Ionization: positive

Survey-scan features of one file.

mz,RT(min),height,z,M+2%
481.042,8.34,6.2e4,-,-
315.081,8.34,5.8e4,-,-
230.066,8.34,5.7e4,-,-
315.037,8.34,5.6e4,-,-
324.092,8.34,5.6e4,-,-
178.159,8.34,5.1e4,-,-
189.056,8.34,4.6e4,-,-
447.072,8.37,2.2e5,-,-
333.092,8.37,1.8e5,-,-
328.087,8.37,1.4e5,-,-
318.026,8.37,1.3e5,-,-
225.090,8.37,1.3e5,-,-
305.097,8.37,1.3e5,-,-
220.081,8.37,1.2e5,-,-
336.077,8.37,8.4e4,-,-
471.127,8.37,6.4e4,-,-
166.086,8.37,5.2e4,-,-
472.110,8.39,4.4e5,1,-
390.096,8.39,3.9e5,-,-
235.092,8.39,2.9e5,-,-
446.074,8.39,1.3e5,-,-
181.008,8.39,8.5e4,-,-
471.112,8.39,8.3e4,-,-
319.023,8.42,5.1e5,-,-
495.139,8.42,3.3e5,-,-
325.031,8.42,2.6e5,-,-
172.116,8.42,1.7e5,-,-
266.087,8.42,1.4e5,-,-
190.071,8.42,1.0e5,-,-
302.052,8.44,5.2e5,-,-
189.196,8.44,4.1e5,-,-
102.128,8.44,2.9e5,-,-
346.124,8.44,1.4e5,-,-
230.006,8.44,1.2e5,-,-
200.017,8.44,1.2e5,-,-
261.071,8.44,1.0e5,-,-
291.082,8.44,8.7e4,-,-
260.076,8.44,7.6e4,-,-
239.139,8.47,4.7e5,-,-
160.024,8.47,4.4e5,-,-
